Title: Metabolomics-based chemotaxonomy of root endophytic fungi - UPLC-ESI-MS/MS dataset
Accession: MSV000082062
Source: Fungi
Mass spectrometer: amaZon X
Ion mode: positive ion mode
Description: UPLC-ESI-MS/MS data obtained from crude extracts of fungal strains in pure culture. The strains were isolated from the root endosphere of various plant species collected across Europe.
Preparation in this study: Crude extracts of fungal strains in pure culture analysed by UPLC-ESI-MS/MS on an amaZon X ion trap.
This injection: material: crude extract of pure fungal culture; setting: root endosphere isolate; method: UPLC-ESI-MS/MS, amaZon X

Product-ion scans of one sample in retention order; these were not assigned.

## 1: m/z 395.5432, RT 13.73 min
> 215.1081 : 52
> 241.1762 : 63
> 251.1548 : 242
> 253.2145 : 71
> 269.1983 : 333
> 271.1726 : 119
> 283.1959 : 77
> 293.1938 : 335
> 294.2059 : 92
> 297.2670 : 58
> 307.2485 : 205
> 311.2174 : 999
> 312.2122 : 255
> 325.2192 : 194
> 335.2637 : 108
> 337.3235 : 53
> 377.2758 : 911
> 378.3131 : 198

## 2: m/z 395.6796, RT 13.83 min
> 211.1739 : 96
> 225.1591 : 80
> 237.1776 : 92
> 241.1723 : 141
> 251.1722 : 217
> 253.2176 : 80
> 269.1616 : 285
> 271.1544 : 143
> 293.2280 : 370
> 294.1788 : 96
> 307.2024 : 214
> 311.1812 : 999
> 312.1944 : 188
> 325.2007 : 198
> 335.2764 : 134
> 376.2975 : 140
> 377.3169 : 946
> 378.2891 : 288

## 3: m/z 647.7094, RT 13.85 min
> 235.0129 : 57
> 273.0411 : 50
> 291.1100 : 100
> 329.2064 : 165
> 347.1374 : 177
> 385.2265 : 319
> 386.1869 : 90
> 423.1510 : 41
> 441.2482 : 999
> 442.2426 : 239
> 591.3134 : 452
> 592.2872 : 188
> 593.2443 : 45
> 628.4802 : 57

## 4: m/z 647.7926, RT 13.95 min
> 235.0753 : 50
> 291.1033 : 83
> 329.1412 : 105
> 347.1453 : 141
> 385.2238 : 335
> 386.2384 : 104
> 441.2818 : 999
> 442.2998 : 232
> 443.2674 : 58
> 535.2179 : 45
> 591.3361 : 453
> 592.3307 : 176

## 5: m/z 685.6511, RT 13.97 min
> 314.2410 : 148
> 427.3218 : 160
> 429.0522 : 262
> 430.1620 : 160
> 515.2815 : 176
> 599.2448 : 152
> 638.9658 : 216
> 639.6884 : 207
> 640.3062 : 951
> 641.3052 : 389
> 649.2873 : 331
> 666.5678 : 926
> 666.7758 : 531
> 667.3772 : 282
> 667.7373 : 471
> 668.6812 : 172
> 669.3911 : 375
> 683.3908 : 999

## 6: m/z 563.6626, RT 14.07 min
> 205.0697 : 208
> 206.1205 : 47
> 381.3055 : 999
> 382.2122 : 102
> 382.4225 : 152
> 545.3209 : 41

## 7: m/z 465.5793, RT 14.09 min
> 223.0220 : 83
> 233.0230 : 86
> 239.0853 : 138
> 351.1837 : 360
> 351.3119 : 83
> 352.2683 : 100
> 353.1952 : 999
> 354.2154 : 291
> 355.1508 : 82
> 367.1902 : 91
> 368.2245 : 95
> 405.4891 : 81
> 408.4591 : 74
> 411.1889 : 153
> 430.9203 : 80
> 447.2701 : 163
> 448.3345 : 75
> 452.2095 : 75

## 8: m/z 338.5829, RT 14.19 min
> 121.1571 : 66
> 125.1476 : 67
> 135.1248 : 69
> 137.1819 : 61
> 149.1571 : 133
> 163.1735 : 100
> 177.1748 : 68
> 184.2212 : 69
> 205.2090 : 59
> 212.1681 : 84
> 240.1516 : 53
> 254.1783 : 67
> 268.2722 : 52
> 282.3091 : 55
> 303.2992 : 938
> 304.3254 : 173
> 321.2954 : 999
> 322.3110 : 252

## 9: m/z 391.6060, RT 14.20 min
> 177.1433 : 745
> 199.1068 : 133
> 223.1622 : 167
> 225.1692 : 152
> 227.0729 : 129
> 249.1362 : 211
> 263.1456 : 241
> 267.1688 : 395
> 289.1586 : 999
> 290.1340 : 273
> 293.1520 : 174
> 303.2321 : 190
> 307.1836 : 454
> 320.1761 : 121
> 321.1618 : 366
> 347.1735 : 232
> 376.2521 : 443
> 377.2591 : 152

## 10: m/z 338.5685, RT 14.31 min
> 109.1240 : 88
> 135.1724 : 118
> 149.1386 : 83
> 163.1573 : 61
> 170.1587 : 53
> 177.1535 : 70
> 191.1464 : 73
> 193.1702 : 69
> 198.1573 : 64
> 219.1947 : 52
> 226.2208 : 74
> 247.1546 : 50
> 254.2175 : 72
> 282.2623 : 79
> 303.2781 : 884
> 304.3150 : 149
> 321.2740 : 999
> 322.2761 : 160

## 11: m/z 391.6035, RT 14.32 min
> 149.0221 : 659
> 177.1773 : 672
> 249.1682 : 255
> 263.1348 : 266
> 265.1458 : 162
> 267.1706 : 424
> 268.1661 : 181
> 279.1196 : 324
> 289.1736 : 999
> 290.1249 : 166
> 293.1124 : 174
> 307.1797 : 465
> 321.1673 : 418
> 322.1374 : 169
> 347.2338 : 237
> 373.3307 : 187
> 375.2613 : 206
> 376.2105 : 398

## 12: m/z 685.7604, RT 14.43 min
> 405.3198 : 122
> 445.1508 : 98
> 515.3240 : 95
> 639.3705 : 105
> 640.2983 : 999
> 641.2349 : 342
> 642.2719 : 142
> 648.0028 : 86
> 649.3364 : 175
> 651.3790 : 146
> 664.3723 : 78
> 666.3539 : 89
> 666.5802 : 86
> 667.5178 : 200
> 668.2844 : 89
> 669.5710 : 99
> 683.2921 : 235
> 683.6104 : 249

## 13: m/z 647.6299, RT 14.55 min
> 263.0969 : 160
> 347.1968 : 105
> 348.1090 : 121
> 385.2151 : 110
> 419.1562 : 412
> 441.2645 : 430
> 442.2850 : 107
> 513.3207 : 450
> 514.1118 : 71
> 514.3433 : 82
> 527.3275 : 999
> 528.3719 : 245
> 567.3825 : 86
> 591.3186 : 182
> 592.4711 : 67
> 593.3655 : 66
> 602.2267 : 67
> 645.4056 : 792

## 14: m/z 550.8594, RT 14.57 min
> 296.2975 : 125
> 298.3505 : 999
> 299.3585 : 294
> 313.2630 : 128
> 343.1375 : 85
> 377.2820 : 75
> 393.2547 : 118
> 463.4551 : 71
> 465.1508 : 163
> 503.3209 : 73
> 504.0834 : 72
> 504.3401 : 185
> 505.3694 : 143
> 506.3691 : 96
> 517.3448 : 93
> 531.2810 : 195
> 532.3117 : 97
> 533.2467 : 96

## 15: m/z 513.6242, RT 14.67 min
> 164.0845 : 559
> 256.1521 : 999
> 268.0224 : 564
> 279.1477 : 679
> 283.2740 : 584
> 327.0849 : 669
> 328.2032 : 954
> 344.1555 : 441
> 346.2172 : 702
> 356.8660 : 616
> 368.2092 : 635
> 395.3423 : 474
> 457.2759 : 854
> 492.1472 : 509
> 493.1484 : 528
> 495.3043 : 473
> 496.3361 : 587
> 510.3029 : 660

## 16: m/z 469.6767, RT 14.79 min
> 133.9904 : 175
> 184.1379 : 188
> 227.2685 : 292
> 252.0568 : 180
> 270.2048 : 999
> 283.1147 : 591
> 312.2502 : 289
> 315.2977 : 222
> 324.2672 : 381
> 338.1774 : 210
> 362.3451 : 190
> 383.2406 : 163
> 385.1469 : 195
> 391.1781 : 228
> 407.0703 : 208
> 427.6786 : 165
> 451.3834 : 388
> 452.3399 : 267

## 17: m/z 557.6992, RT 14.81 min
> 219.1291 : 196
> 287.0302 : 152
> 303.0041 : 158
> 322.2806 : 204
> 371.2072 : 999
> 372.2265 : 217
> 468.3346 : 185
> 494.9907 : 177
> 496.1762 : 171
> 497.1682 : 153
> 511.1670 : 197
> 511.4489 : 181
> 513.2484 : 287
> 526.1680 : 190
> 538.3762 : 468
> 539.3167 : 893
> 540.2863 : 291
> 541.3854 : 215

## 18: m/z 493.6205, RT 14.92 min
> 184.1024 : 62
> 299.0852 : 72
> 324.1978 : 145
> 349.1696 : 156
> 350.1674 : 50
> 367.3346 : 52
> 379.2753 : 391
> 381.2654 : 999
> 382.2720 : 205
> 383.2140 : 52
> 422.5180 : 48
> 447.3696 : 108
> 448.3034 : 62
> 465.1160 : 64
> 473.4619 : 68
> 475.2303 : 121
> 476.5292 : 73
> 489.2948 : 54

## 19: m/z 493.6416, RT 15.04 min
> 253.0845 : 69
> 338.2874 : 101
> 351.6992 : 79
> 355.1472 : 62
> 379.2210 : 565
> 380.3256 : 157
> 381.2734 : 999
> 382.2821 : 382
> 414.9618 : 88
> 434.2793 : 77
> 447.1885 : 272
> 447.4920 : 126
> 448.3301 : 162
> 448.8680 : 64
> 463.2869 : 88
> 471.9702 : 83
> 472.7021 : 106
> 476.2267 : 116

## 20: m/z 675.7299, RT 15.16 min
> 296.1711 : 174
> 336.1309 : 645
> 350.1484 : 441
> 389.1815 : 716
> 419.1644 : 733
> 449.2331 : 315
> 541.3376 : 999
> 542.2363 : 365
> 549.1869 : 322
> 557.3969 : 177
> 561.3531 : 231
> 563.2968 : 884
> 564.2527 : 224
> 656.5131 : 255
> 656.7150 : 197
> 657.3187 : 349
> 658.4537 : 194
> 673.5173 : 496

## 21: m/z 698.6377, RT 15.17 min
> 239.1320 : 44
> 385.3113 : 387
> 386.3249 : 90
> 501.2994 : 999
> 502.3364 : 265
> 519.2666 : 414
> 519.4324 : 90
> 520.3053 : 186
> 533.2124 : 60
> 534.2266 : 45
> 652.8291 : 70
> 653.3657 : 373
> 654.0121 : 41
> 654.3164 : 405
> 655.2960 : 48
> 681.4662 : 45
> 696.4047 : 41
> 696.6356 : 41

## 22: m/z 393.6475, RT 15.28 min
> 199.1396 : 70
> 211.1263 : 89
> 251.1919 : 95
> 267.1826 : 209
> 268.1740 : 999
> 269.1789 : 318
> 270.2371 : 48
> 291.1666 : 49
> 309.2274 : 81
> 335.2616 : 149
> 375.3524 : 51

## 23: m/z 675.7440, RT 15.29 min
> 263.1287 : 181
> 419.1517 : 560
> 420.1394 : 168
> 541.3025 : 999
> 542.2971 : 235
> 543.3155 : 71
> 655.4178 : 56

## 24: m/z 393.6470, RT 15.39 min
> 173.0711 : 49
> 199.0520 : 47
> 200.0813 : 41
> 211.0522 : 90
> 213.1403 : 49
> 225.1532 : 61
> 249.1156 : 43
> 251.1588 : 85
> 267.1615 : 176
> 268.1415 : 999
> 269.1876 : 320
> 283.2904 : 43
> 291.1929 : 47
> 309.1688 : 88
> 335.3113 : 125
> 375.3472 : 47

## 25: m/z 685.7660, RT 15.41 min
> 377.2406 : 254
> 431.2408 : 228
> 439.1496 : 850
> 439.9597 : 311
> 445.2723 : 203
> 462.1147 : 146
> 481.1033 : 275
> 487.0543 : 205
> 503.2092 : 364
> 512.2407 : 616
> 568.4285 : 277
> 577.3345 : 538
> 605.0909 : 380
> 606.2098 : 259
> 623.8026 : 195
> 640.3517 : 999
> 641.2760 : 342
> 683.4285 : 152

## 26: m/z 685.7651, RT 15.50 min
> 214.1437 : 171
> 384.1156 : 213
> 408.1781 : 119
> 441.3065 : 115
> 474.3661 : 92
> 485.4604 : 97
> 516.7039 : 106
> 580.9906 : 97
> 605.4297 : 334
> 630.3967 : 113
> 633.3657 : 94
> 639.5023 : 98
> 640.3578 : 999
> 641.2797 : 418
> 666.6130 : 253
> 667.3925 : 206
> 676.9917 : 230
> 683.3291 : 219

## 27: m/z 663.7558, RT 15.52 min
> 495.2514 : 108
> 496.2276 : 52
> 549.3196 : 74
> 551.2814 : 629
> 552.2960 : 251
> 553.2788 : 44
> 607.3079 : 999
> 608.2738 : 428
> 609.3583 : 66

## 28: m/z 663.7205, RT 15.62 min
> 336.1421 : 110
> 495.2478 : 130
> 496.2134 : 55
> 549.2706 : 224
> 550.2509 : 83
> 551.2899 : 674
> 552.2744 : 224
> 553.2900 : 54
> 607.3165 : 999
> 608.3087 : 374

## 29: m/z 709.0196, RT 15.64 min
> 607.3562 : 233
> 608.3519 : 123
> 663.4278 : 999
> 664.3281 : 486
> 665.3796 : 92
> 706.3791 : 53

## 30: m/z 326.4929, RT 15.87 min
> 184.1582 : 47
> 186.2058 : 999
> 187.2392 : 133

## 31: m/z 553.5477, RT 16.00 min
> 229.0855 : 419
> 270.2960 : 46
> 298.3563 : 45
> 313.2132 : 52
> 327.2056 : 77
> 397.2542 : 999
> 398.2723 : 218
> 399.2659 : 56
> 535.3594 : 48
> 551.4794 : 149

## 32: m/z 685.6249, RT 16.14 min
> 196.1364 : 138
> 429.0315 : 47
> 445.2133 : 43
> 612.2632 : 41
> 617.4594 : 48
> 640.2996 : 999
> 641.3254 : 340
> 642.2869 : 68
> 667.3807 : 49
> 668.3656 : 50
> 683.0814 : 77
> 683.4028 : 267

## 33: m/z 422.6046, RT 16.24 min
> 134.1485 : 346
> 148.1250 : 98
> 194.0916 : 45
> 195.1130 : 166
> 196.1465 : 52
> 260.2128 : 129
> 274.2382 : 65
> 296.3013 : 150
> 322.2242 : 112
> 336.2344 : 999
> 337.2473 : 323
> 338.2682 : 101
> 350.2831 : 111
> 351.2957 : 46
> 364.3218 : 57
> 377.2645 : 125
> 378.3337 : 59

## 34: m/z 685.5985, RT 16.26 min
> 196.0999 : 102
> 427.3123 : 52
> 431.0825 : 49
> 541.3188 : 55
> 559.2654 : 46
> 612.3472 : 50
> 640.2955 : 999
> 641.2787 : 351
> 642.2877 : 65
> 667.4023 : 82
> 682.4117 : 46
> 683.4402 : 637

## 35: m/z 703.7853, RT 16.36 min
> 263.0714 : 190
> 285.0797 : 64
> 419.1694 : 638
> 420.1309 : 159
> 569.3571 : 999
> 570.2968 : 388
> 571.3655 : 63

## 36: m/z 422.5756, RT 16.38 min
> 134.1111 : 764
> 135.1143 : 149
> 148.1097 : 220
> 195.1051 : 133
> 196.1432 : 50
> 252.1285 : 48
> 274.2233 : 66
> 296.2431 : 204
> 322.2352 : 185
> 336.2696 : 999
> 337.2838 : 568
> 338.2727 : 119
> 350.2795 : 87
> 351.2527 : 69
> 377.1285 : 83

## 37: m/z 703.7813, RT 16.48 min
> 242.9958 : 92
> 263.0401 : 186
> 283.2092 : 58
> 375.1468 : 88
> 392.1348 : 66
> 409.2404 : 58
> 419.1398 : 999
> 420.0739 : 152
> 431.2094 : 131
> 435.2682 : 142
> 492.3660 : 57
> 503.2092 : 94
> 534.8051 : 58
> 569.3356 : 888
> 570.2663 : 356
> 571.2322 : 100
> 658.2739 : 65
> 701.4120 : 191

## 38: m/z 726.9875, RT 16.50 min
> 413.2412 : 47
> 561.2377 : 87
> 681.3704 : 999
> 682.3797 : 440
> 683.4275 : 119

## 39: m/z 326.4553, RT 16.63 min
> 184.1805 : 43
> 186.2113 : 999

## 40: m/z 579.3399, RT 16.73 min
> 544.3940 : 101
> 545.3186 : 72
> 560.4382 : 97
> 562.4115 : 999
> 563.3813 : 453
> 575.3503 : 63
> 577.4227 : 256

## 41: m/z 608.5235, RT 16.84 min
> 319.1156 : 51
> 330.1156 : 49
> 346.6783 : 81
> 354.9670 : 110
> 422.3867 : 77
> 445.1785 : 45
> 471.7484 : 53
> 480.4209 : 47
> 496.2724 : 46
> 538.3396 : 47
> 551.2803 : 51
> 552.3159 : 71
> 588.3417 : 53
> 603.0975 : 45
> 603.4331 : 241
> 604.3646 : 54
> 605.4476 : 999
> 606.3922 : 690

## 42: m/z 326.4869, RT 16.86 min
> 112.1470 : 85
> 125.0946 : 107
> 139.0591 : 72
> 152.9935 : 72
> 158.9792 : 252
> 184.1809 : 254
> 184.8918 : 89
> 185.2024 : 168
> 187.1804 : 999
> 201.9281 : 73
> 234.8967 : 92
> 239.2443 : 80
> 257.1802 : 77
> 282.2869 : 107
> 293.0844 : 124
> 302.8655 : 105
> 309.1919 : 172
> 310.1918 : 84

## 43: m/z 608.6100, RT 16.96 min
> 269.0184 : 349
> 287.1780 : 239
> 305.2406 : 269
> 323.1155 : 357
> 324.3032 : 253
> 326.2232 : 328
> 355.0013 : 955
> 375.1162 : 265
> 461.2094 : 261
> 509.9917 : 390
> 547.4105 : 999
> 551.2793 : 707
> 565.4489 : 428
> 573.3572 : 258
> 589.4053 : 570
> 591.1290 : 297
> 592.4890 : 305
> 606.4072 : 428

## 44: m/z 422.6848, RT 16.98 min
> 134.1072 : 62
> 148.1083 : 79
> 195.1004 : 127
> 239.1313 : 42
> 296.1884 : 109
> 297.1623 : 49
> 322.3095 : 94
> 323.2121 : 49
> 336.2336 : 999
> 337.2432 : 308
> 338.2404 : 42
> 350.3164 : 123
> 351.2181 : 68
> 376.9824 : 66
> 377.2286 : 85

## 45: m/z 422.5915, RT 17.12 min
> 134.1109 : 100
> 148.1370 : 57
> 149.1063 : 47
> 195.1035 : 688
> 196.0463 : 78
> 239.0593 : 108
> 296.3369 : 88
> 321.1002 : 54
> 336.2417 : 999
> 337.1789 : 253
> 338.1999 : 51
> 350.1637 : 117
> 350.3865 : 49
> 352.2430 : 63
> 376.8820 : 65
> 377.2008 : 403
> 378.1387 : 106
> 405.2534 : 71

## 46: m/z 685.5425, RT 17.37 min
> 196.1708 : 110
> 429.0030 : 190
> 430.0340 : 93
> 504.2091 : 41
> 515.4022 : 71
> 527.2146 : 106
> 617.4630 : 61
> 638.6693 : 54
> 639.9150 : 95
> 640.3220 : 999
> 641.3536 : 413
> 642.2583 : 93
> 651.4447 : 52
> 666.2547 : 42
> 666.6385 : 79
> 667.5281 : 69
> 680.4751 : 57
> 683.3945 : 274

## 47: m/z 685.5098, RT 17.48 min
> 196.2031 : 80
> 282.2765 : 63
> 355.0674 : 121
> 356.0882 : 74
> 429.0423 : 528
> 430.0759 : 245
> 515.3282 : 79
> 637.3649 : 66
> 639.4156 : 95
> 640.3283 : 999
> 641.3384 : 333
> 642.3148 : 67
> 666.5532 : 382
> 667.5984 : 239
> 668.4965 : 113
> 679.3478 : 70
> 683.3061 : 280
> 683.6448 : 69

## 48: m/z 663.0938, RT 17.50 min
> 218.1180 : 83
> 336.1710 : 539
> 337.1726 : 226
> 338.3960 : 96
> 354.1309 : 73
> 449.2434 : 218
> 450.2734 : 96
> 481.2298 : 62
> 489.4236 : 53
> 495.1559 : 98
> 495.3095 : 64
> 496.1833 : 49
> 549.2434 : 999
> 550.2627 : 375
> 551.2670 : 614
> 552.2585 : 468
> 607.3084 : 834
> 608.3253 : 314

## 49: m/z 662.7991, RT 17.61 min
> 218.1811 : 54
> 310.3492 : 69
> 336.1551 : 488
> 337.1507 : 126
> 338.3650 : 84
> 354.1499 : 133
> 449.1915 : 152
> 495.2614 : 90
> 549.2676 : 999
> 550.3301 : 274
> 551.2584 : 577
> 552.2554 : 141
> 607.2924 : 723
> 608.3102 : 181
> 618.6001 : 82
> 649.7648 : 54
> 651.9238 : 51
> 654.5286 : 45

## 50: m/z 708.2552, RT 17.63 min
> 551.2665 : 41
> 607.3335 : 268
> 608.4032 : 76
> 662.8831 : 57
> 663.4086 : 999
> 664.3619 : 328
> 688.4772 : 44
> 689.4955 : 47
> 693.2908 : 183
> 694.2674 : 99
> 706.0919 : 130
> 706.4239 : 221
> 706.7524 : 108

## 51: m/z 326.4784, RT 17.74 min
> 184.1689 : 75
> 186.2197 : 999
> 187.1875 : 131
> 232.9580 : 63
> 239.2638 : 59
> 265.1765 : 81
> 284.9217 : 69
> 285.9058 : 44
> 293.1175 : 42
> 302.1880 : 68
> 302.7506 : 79
> 303.7848 : 49
> 305.3139 : 53
> 308.3616 : 43

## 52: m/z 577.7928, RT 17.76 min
> 239.0691 : 291
> 265.2225 : 334
> 296.3302 : 569
> 297.3385 : 343
> 298.2713 : 280
> 421.7843 : 213
> 426.7406 : 402
> 472.9932 : 314
> 488.3657 : 221
> 507.2082 : 234
> 533.3538 : 197
> 535.2729 : 190
> 537.5717 : 290
> 558.6295 : 999
> 559.6449 : 519
> 560.1027 : 328
> 560.4807 : 699
> 564.2219 : 207

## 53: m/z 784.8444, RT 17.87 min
> 383.7719 : 592
> 481.0229 : 596
> 502.3684 : 709
> 599.4569 : 999
> 735.3670 : 588
> 736.8676 : 665
> 749.2446 : 563
> 757.9598 : 642
> 761.5994 : 584
> 763.3672 : 690
> 765.4147 : 637
> 765.6902 : 602
> 767.5275 : 671
> 777.8035 : 587
> 778.4598 : 602
> 778.8346 : 584
> 779.7302 : 747
> 782.7532 : 509

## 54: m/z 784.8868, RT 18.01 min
> 455.8350 : 465
> 487.3032 : 576
> 502.2762 : 457
> 504.2877 : 579
> 613.2408 : 491
> 724.3104 : 506
> 726.1855 : 613
> 736.7147 : 499
> 737.6293 : 512
> 738.2691 : 576
> 741.2987 : 519
> 751.0272 : 540
> 759.2301 : 999
> 760.9610 : 473
> 764.4533 : 991
> 765.4911 : 983
> 766.1659 : 475
> 766.5143 : 899

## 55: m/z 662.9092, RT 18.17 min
> 336.1190 : 391
> 337.1332 : 111
> 338.2336 : 63
> 449.2245 : 233
> 495.1522 : 137
> 496.2924 : 57
> 549.2296 : 704
> 550.2511 : 262
> 551.2985 : 521
> 552.2020 : 244
> 552.4212 : 72
> 607.3242 : 999
> 608.2393 : 277
> 608.3658 : 71
> 638.1730 : 59
> 640.0254 : 80
> 647.2649 : 167
> 648.3008 : 78

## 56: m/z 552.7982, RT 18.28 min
> 359.8893 : 66
> 361.8824 : 999
> 362.9255 : 123
> 455.1745 : 84
> 471.6910 : 97
> 473.0161 : 55
> 473.5417 : 55
> 490.6815 : 71
> 491.0072 : 90
> 491.4412 : 94
> 491.8896 : 105
> 492.1947 : 140
> 492.4322 : 91
> 492.7433 : 105
> 493.1563 : 64
> 494.3772 : 103
> 523.3889 : 134
> 523.7407 : 112

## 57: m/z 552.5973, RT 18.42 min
> 359.9179 : 99
> 361.8871 : 999
> 362.8645 : 157
> 471.6635 : 90
> 473.2968 : 103
> 490.1440 : 98
> 490.7796 : 130
> 491.3003 : 117
> 491.8351 : 141
> 492.2089 : 162
> 492.6995 : 131
> 493.0481 : 85
> 494.6645 : 97
> 495.3082 : 71
> 522.6938 : 81
> 523.2122 : 122
> 523.5513 : 123
> 523.9861 : 81

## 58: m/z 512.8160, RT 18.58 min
> 471.7097 : 423
> 485.6719 : 436
> 486.4544 : 665
> 487.5637 : 346
> 488.2702 : 432
> 490.7273 : 371
> 491.0032 : 473
> 491.2973 : 999
> 491.7054 : 795
> 492.7418 : 453
> 493.2231 : 569
> 494.0876 : 360
> 494.6026 : 578
> 495.3864 : 376
> 503.2415 : 431
> 503.6752 : 490
> 505.9261 : 360
> 507.2364 : 372

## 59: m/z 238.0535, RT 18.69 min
> 192.9958 : 81
> 206.0649 : 999
> 207.0031 : 54
> 213.8844 : 64
> 216.9744 : 49
> 217.9203 : 157
> 218.0488 : 48
> 218.9716 : 82
> 220.1509 : 43
> 235.9268 : 224

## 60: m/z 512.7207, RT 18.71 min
> 476.1875 : 736
> 485.6647 : 920
> 485.8910 : 497
> 486.0988 : 604
> 486.4480 : 535
> 488.5261 : 563
> 489.4326 : 846
> 490.8804 : 878
> 491.8710 : 689
> 492.0874 : 672
> 492.4998 : 533
> 492.9702 : 999
> 494.1284 : 624
> 494.6938 : 690
> 496.1034 : 776
> 504.0636 : 783
> 504.3518 : 473
> 507.1051 : 518
